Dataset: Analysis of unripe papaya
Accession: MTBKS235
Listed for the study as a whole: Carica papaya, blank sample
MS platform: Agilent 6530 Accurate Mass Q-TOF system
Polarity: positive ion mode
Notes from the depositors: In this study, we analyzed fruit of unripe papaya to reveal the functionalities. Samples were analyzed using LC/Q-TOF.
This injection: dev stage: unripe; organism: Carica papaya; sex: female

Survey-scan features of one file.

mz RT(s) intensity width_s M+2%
798.519 2043 1.3e3 23 -
350.323 2044 2.3e3 9 -
117.091 2044 1.3e3 6 -
200.173 2045 1.6e3 3 -
373.059 2045 1.3e3 7 -
427.366 2045 1.4e3 3 -
792.557 2046 3.4e3 29 -
282.269 2046 1.7e3 6 -
263.235 2046 2.4e3 6 -
405.296 2046 1.9e3 6 -
440.353 2046 1.3e3 3 -
288.222 2046 1.7e3 3 -
288.225 2046 2.1e3 6 -
212.164 2047 1.8e3 4 -
305.252 2047 2.5e3 7 -
793.561 2047 2.1e3 29 -
289.243 2048 1.7e3 6 -
300.287 2048 1.6e3 7 -
306.288 2048 1.7e3 1 -
230.246 2048 1.4e3 14 -
485.289 2049 2.2e3 4 -
293.282 2049 1.7e3 3 -
297.239 2049 1.3e3 9 -
276.259 2049 2.0e3 5 -
502.315 2049 3.2e3 5 -
543.340 2049 2.0e3 5 -
516.330 2050 1.6e3 5 -
276.257 2050 1.6e3 1 -
306.291 2050 1.6e3 2 -
427.309 2052 1.3e3 3 -
358.293 2052 2.1e3 11 -
576.502 2052 1.8e3 28 -
427.363 2052 1.3e3 3 -
261.109 2052 2.6e3 41 -
240.131 2053 1.3e3 4 -
205.085 2054 1.7e3 4 -
405.297 2054 1.5e3 10 -
207.161 2054 1.3e3 25 -
584.481 2054 2.0e3 6 -
806.563 2055 1.3e3 11 -
172.097 2055 2.5e3 25 -
452.320 2055 1.9e3 5 -
576.499 2056 1.5e3 10 -
230.246 2058 1.4e3 8 -
450.356 2058 1.8e3 10 -
427.373 2058 1.4e3 5 -
172.097 2059 1.8e3 2 -
205.085 2059 1.6e3 10 -
589.290 2059 1.5e3 4 -
207.159 2059 1.3e3 2 -
590.305 2059 1.9e3 3 -
534.283 2059 1.7e3 5 -
249.112 2059 1.4e3 4 -
279.224 2059 1.3e3 2 -
369.167 2060 3.0e3 5 -
508.257 2060 1.6e3 5 -
244.189 2060 1.7e3 3 -
405.301 2060 1.7e3 3 -
441.302 2060 1.5e3 8 -
427.365 2061 1.6e3 6 -
784.571 2061 1.3e3 24 -
340.234 2061 2.1e3 5 -
441.304 2062 1.5e3 5 -
427.304 2062 2.7e3 8 -
304.246 2062 1.4e3 10 -
117.091 2063 1.3e3 28 -
387.308 2063 1.4e3 6 -
792.558 2063 1.4e3 7 -
336.308 2065 2.1e3 6 -
422.342 2065 1.5e3 7 -
477.369 2065 1.3e3 3 -
398.230 2065 1.6e3 2 -
658.505 2066 1.3e3 12 -
172.097 2067 2.0e3 6 -
359.043 2067 1.3e3 20 -
450.355 2068 2.4e3 17 -
275.256 2068 3.3e3 8 -
441.308 2068 1.5e3 2 -
336.311 2069 1.6e3 2 -
244.188 2070 1.3e3 3 -
446.117 2071 3.0e3 4 -
464.129 2071 2.2e3 5 -
447.115 2071 1.8e3 6 -
223.063 2071 1.8e3 3 -
371.099 2071 2.4e3 6 -
297.081 2071 1.8e3 6 -
465.129 2071 1.3e3 3 -
494.169 2072 1.5e3 5 -
392.287 2072 1.4e3 19 -
336.309 2072 1.3e3 11 -
452.324 2072 2.3e3 17 -
465.124 2072 1.6e3 6 -
193.143 2072 1.3e3 25 -
352.314 2073 1.3e3 5 -
382.436 2073 1.4e3 5 -
359.043 2073 1.3e3 7 -
614.479 2074 1.5e3 12 -
350.322 2074 1.4e3 11 -
312.360 2075 2.8e3 51 -
205.085 2075 1.9e3 37 -
441.309 2075 1.3e3 2 -
340.535 2075 2.0e3 1 -
279.226 2076 1.7e3 5 -
419.472 2076 1.7e3 4 -
228.195 2076 3.1e3 73 -
114.091 2076 1.7e3 44 -
130.050 2077 2.1e3 84 -
570.453 2077 1.7e3 15 -
158.081 2077 1.4e3 13 -
427.307 2077 1.3e3 1 -
226.178 2077 1.8e3 6 -
207.159 2078 1.5e3 10 -
172.097 2078 2.6e3 11 -
441.309 2079 1.3e3 5 -
784.572 2080 1.3e3 50 -
405.298 2081 2.3e3 37 -
353.321 2082 1.8e3 8 -
410.369 2082 1.6e3 9 -
427.365 2082 1.6e3 2 -
388.390 2082 1.6e3 24 -
526.427 2083 2.3e3 13 -
452.333 2083 2.0e3 8 -
199.169 2084 1.3e3 6 -
427.371 2085 1.7e3 3 -
419.470 2086 1.6e3 4 -
172.098 2087 2.0e3 5 -
117.092 2087 1.3e3 29 -
261.107 2087 2.0e3 4 -
759.217 2088 1.7e3 38 -
279.160 2089 3.4e3 1 -
359.043 2089 1.4e3 16 -
441.298 2089 1.7e3 3 -
199.166 2089 1.5e3 3 -
760.214 2090 1.6e3 14 -
280.260 2090 1.3e3 6 -
199.169 2090 1.3e3 5 -
251.045 2091 1.7e3 4 -
336.309 2091 1.3e3 7 -
122.095 2091 1.3e3 23 -
283.177 2091 1.3e3 2 -
137.059 2092 2.5e3 5 -
281.154 2092 1.9e3 4 -
366.403 2092 1.3e3 4 -
193.127 2093 2.2e3 2 -
268.261 2093 2.2e3 7 -
482.402 2093 3.4e3 13 -
427.368 2093 1.9e3 7 -
245.117 2093 1.5e3 4 -
281.151 2093 1.5e3 2 -
421.320 2093 2.8e3 60 -
903.580 2094 1.3e3 2 -
760.217 2094 1.5e3 8 -
283.168 2094 1.3e3 2 -
343.209 2094 2.7e3 5 -
392.286 2094 1.6e3 22 -
975.558 2094 1.5e3 13 -
230.245 2094 1.5e3 20 -
776.571 2094 1.4e3 29 -
172.097 2095 2.6e3 28 -
453.321 2095 1.6e3 7 -
452.321 2096 1.8e3 1 -
419.471 2096 2.4e3 7 -
441.300 2097 2.1e3 4 -
357.245 2097 1.3e3 2 -
256.261 2098 4.1e3 6 -
352.312 2098 1.4e3 3 -
477.364 2099 2.1e3 32 -
333.301 2099 1.6e3 3 -
439.378 2099 1.3e3 14 -
371.219 2099 1.3e3 4 -
130.158 2100 1.9e3 49 -
377.324 2100 1.3e3 3 -
155.149 2100 1.3e3 5 -
151.096 2102 1.9e3 10 -
244.189 2102 1.5e3 28 -
452.325 2103 1.8e3 10 -
450.354 2103 2.9e3 40 -
395.353 2104 1.3e3 7 -
158.082 2104 1.3e3 36 -
373.059 2104 1.3e3 5 -
394.350 2104 4.2e3 13 -
902.569 2105 3.2e3 31 -
107.070 2106 2.6e3 14 -
333.298 2106 1.9e3 13 -
261.106 2107 1.4e3 2 -
421.317 2107 2.5e3 2 -
306.296 2107 1.7e3 13 -
289.270 2108 2.0e3 12 -
642.435 2108 1.8e3 10 -
351.326 2108 1.3e3 5 -
760.215 2109 1.7e3 12 -
304.295 2109 1.3e3 3 -
261.109 2109 1.7e3 21 -
903.572 2110 1.8e3 29 -
366.406 2110 1.7e3 26 -
419.468 2110 1.9e3 2 -
452.325 2110 1.7e3 3 -
392.288 2110 1.5e3 12 -
205.085 2110 1.5e3 19 -
457.271 2110 1.5e3 29 -
733.508 2110 1.4e3 18 -
405.298 2111 1.4e3 10 -
427.371 2113 1.9e3 4 -
511.516 2114 2.0e3 4 -
275.164 2114 1.3e3 15 -
477.363 2114 1.3e3 4 -
193.141 2114 1.3e3 1 -
392.287 2115 1.6e3 12 -
441.306 2115 1.4e3 2 -
193.143 2115 1.4e3 20 -
748.532 2116 1.4e3 7 -
521.381 2116 1.3e3 5 -
171.149 2118 2.0e3 4 -
226.180 2118 1.3e3 5 -
421.218 2118 1.9e3 2 -
403.230 2118 1.8e3 9 -
230.245 2118 1.3e3 11 -
452.334 2119 1.4e3 2 -
437.188 2119 2.3e3 2 -
442.274 2119 2.0e3 3 -
471.331 2119 1.4e3 3 -
421.215 2120 2.8e3 5 -
442.270 2121 2.6e3 4 -
233.115 2121 2.2e3 2 -
471.322 2121 1.5e3 4 -
59.060 2121 3.6e3 9 -
296.126 2121 3.4e3 5 -
546.483 2121 2.3e3 10 -
443.285 2121 2.2e3 6 -
933.627 2121 1.5e3 21 -
718.502 2121 1.4e3 9 -
499.364 2121 1.5e3 2 -
101.071 2122 1.9e3 7 -
427.374 2122 1.5e3 2 -
403.234 2122 1.7e3 4 -
668.613 2122 1.8e3 32 -
760.216 2123 2.5e3 35 -
207.159 2123 1.3e3 12 -
244.189 2123 1.3e3 3 -
403.231 2124 1.9e3 13 -
226.180 2125 1.4e3 6 -
405.282 2125 1.8e3 4 -
452.331 2125 1.7e3 4 -
172.097 2127 2.0e3 8 -
427.369 2127 1.8e3 4 -
350.324 2127 1.4e3 15 -
932.624 2127 2.3e3 24 -
230.244 2127 1.4e3 5 -
704.503 2127 1.3e3 7 -
937.580 2128 1.6e3 14 -
761.214 2128 1.4e3 28 -
698.575 2128 1.4e3 23 -
405.295 2130 1.4e3 7 -
937.583 2130 1.3e3 10 -
477.361 2130 3.1e3 12 -
616.458 2131 1.4e3 6 -
228.195 2131 2.6e3 27 -
130.157 2131 2.1e3 2 -
450.354 2132 2.1e3 18 -
441.307 2132 1.3e3 2 -
733.508 2133 1.3e3 10 -
244.190 2133 1.3e3 7 -
321.204 2134 3.1e3 5 -
392.287 2134 1.6e3 16 -
427.371 2134 2.2e3 18 -
268.261 2134 2.0e3 5 -
449.330 2134 1.3e3 6 -
452.322 2134 1.7e3 3 -
370.425 2134 1.6e3 6 -
311.163 2135 3.5e3 5 -
172.096 2135 2.2e3 5 -
718.829 2136 1.3e3 21 -
312.360 2136 2.0e3 12 -
455.343 2136 2.3e3 6 -
600.445 2136 1.5e3 2 -
403.233 2137 1.3e3 3 -
452.325 2138 1.4e3 4 -
456.291 2138 1.9e3 2 -
600.447 2139 1.3e3 2 -
457.282 2140 1.4e3 4 -
172.099 2140 1.3e3 2 -
493.345 2140 1.3e3 1 -
371.432 2141 2.0e3 7 -
502.407 2141 1.6e3 11 -
963.596 2142 2.3e3 19 -
441.301 2142 1.8e3 10 -
452.335 2142 1.5e3 1 -
172.095 2142 1.7e3 9 -
392.283 2143 2.0e3 6 -
433.329 2143 1.4e3 7 -
331.282 2144 3.5e3 6 -
979.570 2145 1.4e3 13 -
230.246 2145 1.3e3 17 -
313.271 2145 1.7e3 6 -
727.597 2145 2.6e3 5 -
429.373 2146 1.8e3 3 -
369.578 2147 1.9e3 5 -
341.396 2147 1.4e3 5 -
170.150 2148 1.4e3 7 -
247.240 2148 1.8e3 6 -
427.375 2149 2.1e3 1 -
292.197 2149 3.5e3 7 -
155.108 2149 1.6e3 6 -
142.122 2149 1.3e3 9 -
341.394 2149 1.5e3 15 -
230.245 2150 1.3e3 8 -
804.593 2150 1.7e3 7 -
704.497 2151 1.3e3 2 -
155.149 2152 1.3e3 11 -
452.323 2153 1.6e3 6 -
545.456 2153 2.2e3 14 -
328.258 2154 1.8e3 14 -
403.230 2154 1.6e3 19 -
278.210 2155 2.4e3 6 -
130.050 2155 1.8e3 47 -
600.448 2155 1.3e3 4 -
529.416 2155 1.7e3 9 -
477.367 2155 1.6e3 4 -
704.503 2155 1.5e3 27 -
790.558 2155 1.4e3 8 -
752.556 2155 1.3e3 4 -
444.392 2155 1.3e3 7 -
628.374 2155 2.2e3 9 -
452.325 2155 1.6e3 5 -
672.523 2155 1.4e3 9 -
761.573 2155 1.3e3 9 -
228.195 2156 2.8e3 18 -
127.147 2156 1.8e3 27 -
509.319 2156 1.4e3 3 -
338.267 2156 1.6e3 5 -
441.308 2157 1.6e3 5 -
172.096 2158 2.2e3 14 -
760.573 2158 2.0e3 8 -
516.421 2158 1.8e3 30 -
698.583 2158 1.5e3 6 -
748.522 2158 1.4e3 3 -
127.110 2158 1.3e3 7 -
509.327 2158 1.3e3 8 -
427.372 2158 2.8e3 31 -
628.495 2158 1.4e3 8 -
328.253 2158 1.7e3 3 -
403.234 2158 1.6e3 1 -
449.329 2158 1.4e3 2 -
244.189 2159 1.4e3 11 -
161.058 2160 1.9e3 7 -
317.266 2160 1.6e3 8 -
163.131 2160 2.5e3 13 -
529.414 2160 1.4e3 17 -
441.305 2161 1.4e3 2 -
584.470 2161 1.4e3 13 -
304.296 2161 1.3e3 23 -
230.246 2162 1.3e3 17 -
207.162 2162 1.3e3 5 -
441.313 2162 1.7e3 3 -
452.318 2162 1.5e3 7 -
503.409 2162 1.3e3 24 -
718.824 2162 1.4e3 4 -
334.295 2162 1.3e3 7 -
275.162 2163 2.0e3 34 -
284.283 2163 1.8e3 4 -
716.538 2164 2.8e3 10 -
563.546 2164 1.7e3 7 -
186.146 2165 1.6e3 8 -
604.417 2165 1.3e3 3 -
163.130 2165 2.7e3 5 -
71.086 2165 1.3e3 5 -
368.575 2166 2.5e3 10 -
403.231 2166 1.5e3 26 -
441.307 2167 1.6e3 4 -
704.502 2167 1.5e3 9 -
502.407 2167 3.3e3 27 -
452.384 2167 3.1e3 3 -
672.519 2167 2.1e3 3 -
540.444 2167 2.0e3 18 -
509.322 2167 2.1e3 19 -
638.603 2167 1.7e3 23 -
172.131 2168 2.2e3 2 -
284.282 2168 1.8e3 1 -
493.350 2168 2.4e3 26 -
452.319 2169 1.5e3 2 -
452.389 2169 3.1e3 2 -
672.522 2170 3.6e3 7 -
172.134 2170 1.7e3 2 -
673.520 2170 1.8e3 7 -
450.354 2170 1.7e3 21 -
441.313 2170 1.3e3 3 -
172.129 2171 1.8e3 3 -
172.098 2171 1.8e3 3 -
115.084 2171 1.7e3 19 -
718.829 2171 1.3e3 16 -
477.365 2172 1.7e3 22 -
354.335 2172 3.2e3 11 -
427.310 2172 1.4e3 5 -
312.356 2173 1.3e3 2 -
629.472 2173 1.3e3 2 -
457.275 2174 1.4e3 15 -
452.383 2174 3.1e3 5 -
172.131 2175 1.3e3 3 -
496.417 2175 2.9e3 18 -
629.490 2175 2.1e3 3 -
